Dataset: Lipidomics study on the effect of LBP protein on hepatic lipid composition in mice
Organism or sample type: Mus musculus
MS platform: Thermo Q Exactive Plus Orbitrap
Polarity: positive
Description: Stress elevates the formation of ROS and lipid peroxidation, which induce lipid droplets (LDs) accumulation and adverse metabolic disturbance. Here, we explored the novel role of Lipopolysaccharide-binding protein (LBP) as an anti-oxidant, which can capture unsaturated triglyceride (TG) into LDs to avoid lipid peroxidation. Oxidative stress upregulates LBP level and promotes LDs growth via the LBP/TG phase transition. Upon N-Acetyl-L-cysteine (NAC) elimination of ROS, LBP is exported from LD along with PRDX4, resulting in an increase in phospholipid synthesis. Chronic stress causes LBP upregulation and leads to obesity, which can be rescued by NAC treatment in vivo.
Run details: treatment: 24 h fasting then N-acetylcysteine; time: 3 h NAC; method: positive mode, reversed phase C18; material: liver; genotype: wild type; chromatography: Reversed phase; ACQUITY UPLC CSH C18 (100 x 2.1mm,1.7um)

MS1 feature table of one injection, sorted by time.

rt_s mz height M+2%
63 284.219 1.3e6 -
63 319.151 9.2e5 -
63 328.245 8.0e5 -
63 363.177 7.7e5 -
65 446.398 1.6e6 -
65 444.383 1.5e6 -
65 267.099 1.3e6 -
65 312.250 1.3e6 -
65 300.193 1.2e6 -
65 377.193 1.0e6 -
65 333.166 8.8e5 -
65 391.208 8.2e5 -
65 536.280 7.7e5 -
66 265.111 3.1e6 -
66 407.182 1.8e6 -
66 328.224 1.8e6 -
66 423.178 1.3e6 -
66 421.161 1.0e6 -
66 295.130 7.8e5 -
67 290.268 1.4e7 -
67 425.135 1.2e7 8
67 334.294 3.0e6 -
67 404.206 1.3e6 -
67 405.167 8.7e5 -
68 387.179 3.5e6 12
68 516.297 1.2e6 -
69 537.258 2.1e6 -
69 376.258 1.7e6 -
69 428.218 1.4e6 -
69 612.332 1.1e6 -
69 679.315 9.7e5 -
70 227.154 1.2e7 -
70 477.379 6.9e6 -
70 281.138 5.7e6 -
70 459.248 4.1e6 -
70 641.358 2.1e6 -
70 414.214 2.1e6 -
70 393.285 2.0e6 -
70 397.200 1.8e6 -
70 211.123 1.7e6 -
70 546.305 1.7e6 -
70 499.114 1.6e6 -
70 839.338 1.3e6 -
70 295.117 1.2e6 -
70 518.310 1.1e6 -
70 846.440 9.8e5 -
70 530.274 8.7e5 -
72 502.315 1.5e7 7
72 516.331 1.3e7 -
72 488.300 9.5e6 -
72 437.192 7.4e6 -
72 463.363 1.8e6 -
72 501.112 7.9e5 -
73 355.262 5.2e6 27
73 591.086 2.8e6 -
73 444.308 1.9e6 -
73 473.264 1.6e6 -
74 426.320 1.3e7 -
74 400.281 6.8e6 -
74 356.255 6.4e6 -
74 373.273 4.3e6 -
74 406.352 3.8e6 -
74 458.217 3.1e6 -
74 474.284 2.7e6 -
74 479.146 2.1e6 -
74 593.084 1.5e6 -
74 688.478 1.4e6 -
74 244.263 1.2e6 -
75 327.007 3.3e6 -
75 340.281 2.8e6 -
75 329.005 1.7e6 -
75 347.220 7.7e5 -
76 384.307 1.8e6 -
76 461.253 9.2e5 -
77 230.247 7.5e6 -
77 274.260 2.7e6 -
77 441.190 1.6e6 -
77 486.248 1.5e6 -
77 593.483 1.2e6 -
79 214.253 2.4e6 -
79 644.452 1.4e6 -
80 304.299 2.2e6 -
80 286.310 1.8e6 -
80 414.372 8.8e5 -
81 256.263 2.6e6 -
81 288.289 1.7e6 -
81 363.278 1.2e6 -
81 478.235 1.1e6 -
81 471.133 1.0e6 -
81 663.454 8.1e5 -
83 272.258 4.1e6 -
83 433.176 1.2e6 -
83 638.329 1.2e6 -
83 254.247 9.3e5 -
83 407.218 8.1e5 -
83 511.252 7.7e5 -
85 361.273 3.4e6 -
85 621.303 3.3e6 -
85 580.278 2.0e6 -
85 428.388 1.8e6 -
85 603.292 1.4e6 -
85 434.383 1.3e6 -
85 428.313 1.2e6 -
86 390.357 1.3e7 -
86 556.279 3.8e6 -
86 524.275 2.1e6 -
86 492.307 2.1e6 -
86 384.286 1.7e6 -
86 290.283 1.7e6 -
86 368.313 1.7e6 -
87 540.305 1.6e6 -
87 440.337 7.8e5 -
88 500.276 2.7e6 -
88 388.251 2.4e6 -
88 1173.625 2.0e6 -
88 570.281 1.2e6 -
88 412.339 1.2e6 -
90 658.335 2.5e6 -
90 869.636 2.1e6 -
90 1157.653 1.8e6 -
90 688.345 1.7e6 -
90 506.263 9.1e5 -
91 1135.670 9.1e6 25
91 476.276 3.1e6 -
91 572.435 1.6e6 -
91 296.258 1.4e6 -
91 509.286 1.4e6 -
91 430.403 1.3e6 -
91 472.341 8.0e5 -
91 408.394 7.8e5 -
92 566.321 1.4e7 -
92 468.308 1.3e7 -
92 258.279 3.0e6 -
92 564.247 2.4e6 -
92 1133.652 2.0e6 -
92 505.313 1.2e6 -
92 279.231 1.0e6 -
92 549.339 8.8e5 -
93 1093.624 7.1e6 27
93 484.383 3.5e6 -
93 279.158 3.2e6 -
93 528.409 3.0e6 -
93 1109.654 1.7e6 -
93 532.278 1.4e6 -
93 659.338 1.2e6 -
93 1091.607 1.2e6 -
93 314.341 8.3e5 -
94 385.273 9.7e6 -
94 1051.577 8.6e6 18
94 440.357 3.3e6 -
94 461.287 1.2e6 -
94 554.321 1.1e6 -
95 1069.624 9.9e6 33
95 548.273 3.5e6 -
95 301.225 2.3e6 -
95 1013.655 1.8e6 -
95 1062.658 1.3e6 -
96 1037.654 1.5e6 -
96 277.215 1.1e6 -
96 1019.607 1.0e6 -
96 295.226 8.3e5 -
98 1027.577 5.7e6 19
98 547.347 5.6e6 -
98 520.293 4.4e6 -
98 396.331 3.1e6 -
98 544.299 2.8e6 -
98 634.335 1.2e6 -
98 358.979 8.9e5 -
99 1045.624 1.2e7 21
99 1085.654 1.9e6 -
99 301.230 1.8e6 -
99 1090.683 1.7e6 -
99 1014.659 1.1e6 -
99 520.118 1.1e6 -
99 569.369 9.5e5 -
100 1021.624 7.6e6 20
100 448.341 5.9e6 -
100 361.273 5.4e6 -
100 303.231 1.6e6 -
100 495.257 1.4e6 -
101 452.276 8.1e6 -
101 1003.577 3.8e6 -
101 1067.605 1.0e6 -
101 335.278 1.0e6 -
101 520.553 1.0e6 -
101 352.305 9.4e5 -
101 1043.607 7.9e5 -
102 337.273 5.0e6 -
102 997.624 3.6e6 -
102 1061.654 2.6e6 -
102 324.325 2.2e6 -
102 979.576 2.0e6 -
102 520.279 1.7e6 -
102 485.286 1.4e6 -
102 516.306 1.4e6 -
102 442.352 8.4e5 -
103 571.358 8.1e6 -
103 424.341 6.1e6 -
103 467.276 7.8e5 -
105 558.294 1.1e7 12
105 590.425 9.3e5 -
106 285.221 1.2e6 -
107 354.336 1.9e6 -
107 428.352 8.3e5 -
107 955.576 7.9e5 -
108 440.276 2.0e6 -
108 592.337 1.8e6 -
108 462.414 1.0e6 -
108 366.336 7.8e5 -
109 300.289 1.0e7 -
109 282.278 9.1e6 -
109 508.339 6.5e6 -
109 584.312 1.2e6 -
109 596.370 8.1e5 -
110 418.388 6.4e6 -
110 504.308 3.8e6 -
110 396.344 9.4e5 -
112 384.394 1.0e6 -
113 528.308 7.2e6 -
113 442.367 1.3e6 -
113 506.360 9.7e5 -
114 534.294 1.2e7 7
114 400.341 3.6e6 -
114 572.370 3.6e6 -
114 444.404 1.7e6 -
114 342.372 1.5e6 -
114 466.292 1.5e6 -
114 1037.654 1.3e6 -
115 400.377 4.6e6 -
115 1039.670 4.2e6 -
115 825.667 1.7e6 -
115 1023.641 1.0e6 -
115 999.636 9.6e5 -
117 1029.628 2.6e6 -
117 496.129 2.4e6 -
117 973.623 1.7e6 -
117 1261.819 1.5e6 -
117 1014.154 1.5e6 -
117 1003.159 1.4e6 -
117 1011.148 1.1e6 -
117 309.241 7.8e5 -
118 1013.653 1.4e7 -
118 1508.985 2.5e6 -
118 1487.001 1.8e6 -
118 515.814 1.0e6 -
118 1258.310 9.7e5 -
119 496.547 2.9e6 -
119 248.165 1.1e6 -
119 616.344 1.1e6 -
120 478.328 3.6e6 -
120 586.334 2.0e6 -
120 548.299 2.0e6 -
120 247.914 1.3e6 -
120 286.310 1.1e6 -
121 573.373 1.6e6 -
122 496.271 3.3e6 -
122 496.418 1.8e6 -
122 530.323 1.4e6 -
124 971.606 1.9e6 -
124 301.223 1.5e6 -
125 907.576 1.5e7 13
125 426.357 6.0e6 -
125 436.281 5.0e6 -
125 531.273 2.0e6 -
125 612.350 1.4e6 -
125 1402.904 1.3e6 -
125 851.683 1.1e6 -
125 702.536 8.9e5 -
126 1360.858 1.2e6 -
126 424.362 8.1e5 -
127 975.639 1.2e7 20
127 313.273 5.1e6 -
127 529.397 4.8e6 -
127 1043.702 3.9e6 31
127 476.274 3.3e6 -
127 997.621 1.9e6 -
128 933.592 1.2e7 17
128 301.228 2.6e6 -
128 303.231 1.3e6 -
128 561.313 1.1e6 -
128 1023.637 9.9e5 -
128 341.304 8.2e5 -
128 1412.891 7.8e5 -
129 339.288 3.0e6 -
129 1001.655 2.8e6 -
129 462.297 2.1e6 -
129 758.568 1.1e6 -
129 594.376 1.1e6 -
129 782.566 9.7e5 -
129 614.484 8.8e5 -
129 540.364 7.7e5 -
130 508.339 1.1e6 -
130 1386.876 8.2e5 -
132 637.305 1.0e7 11
132 583.323 3.8e6 -
132 560.310 3.1e6 -
132 368.351 2.9e6 -
132 576.331 8.6e5 -
133 548.370 1.4e7 6
133 959.608 7.2e6 15
133 738.425 5.7e6 -
133 601.334 3.7e6 -
133 710.393 1.1e6 -
133 324.289 1.0e6 -
133 697.361 8.6e5 -
133 352.320 8.4e5 -
133 1154.618 8.0e5 -
134 480.341 3.0e6 -
134 724.409 2.4e6 -
134 352.356 1.3e6 -
134 580.359 1.2e6 -
134 570.456 1.0e6 -
134 498.202 9.9e5 -
134 675.261 9.1e5 -
134 526.430 9.1e5 -
134 546.343 8.5e5 -
136 659.287 1.9e6 -
136 989.655 8.3e5 -
137 328.320 9.5e5 -
138 482.359 1.0e7 5
138 532.336 7.4e6 5
138 506.324 2.1e6 -
138 398.262 1.8e6 -
138 548.312 1.5e6 -
138 504.342 1.1e6 -
138 513.318 8.3e5 -
143 438.297 8.8e6 3
143 259.205 2.5e6 -
145 508.376 9.5e6 -
145 536.370 3.9e6 6
145 755.502 2.0e6 14
145 734.573 1.5e6 14
145 530.357 1.4e6 -
145 280.263 1.2e6 -
145 415.211 8.3e5 -
146 468.308 1.3e7 5
146 739.529 5.0e6 12
146 642.391 4.0e6 8
146 738.532 1.2e6 -
147 620.409 5.3e6 -
147 464.313 3.1e6 -
147 650.439 1.6e6 -
148 446.420 3.1e6 5
151 430.234 6.8e6 7
151 424.375 2.1e6 -
151 429.226 1.3e6 -
151 460.268 1.0e6 -
151 428.218 9.9e5 -
152 226.146 1.1e6 -
153 380.349 1.9e6 -
153 370.403 8.3e5 -
156 300.289 2.1e6 -
156 542.321 1.4e6 -
156 566.321 1.0e6 -
156 427.356 9.0e5 -
156 408.292 8.4e5 -
156 590.321 8.1e5 -
159 428.372 4.2e6 -
159 881.729 8.0e5 -
160 614.340 2.1e6 -
160 1137.705 9.5e5 -
161 644.376 1.4e6 -
161 415.042 1.0e6 -
161 1331.393 9.2e5 -
162 1069.715 1.0e7 18
162 1593.077 1.8e6 -
162 1019.703 1.8e6 -
162 808.032 1.6e6 -
162 1328.888 1.1e6 -
162 608.323 9.8e5 -
164 805.025 1.2e6 -
164 1066.707 1.2e6 -
164 1070.217 1.2e6 -
165 543.343 1.7e6 -
165 1331.894 1.2e6 -
165 809.037 9.8e5 -
165 525.156 7.5e5 -
166 506.360 2.5e6 -
166 287.236 2.0e6 -
166 627.471 1.4e6 -
167 524.310 3.7e6 -
167 614.366 2.1e6 -
167 314.341 1.2e6 -
167 524.602 1.0e6 -
167 521.163 8.1e5 -
167 527.605 8.1e5 -
168 301.225 2.4e6 -
168 582.424 2.2e6 -
168 487.278 1.2e6 -
168 298.346 1.2e6 -
168 256.263 9.0e5 -
168 452.313 8.3e5 -
168 872.768 7.9e5 -
168 1073.749 7.9e5 -
170 1005.687 1.2e7 20
170 1027.670 1.7e6 -
170 622.408 1.0e6 -
170 326.304 7.9e5 -
171 341.304 5.2e6 -
171 572.368 4.3e6 -
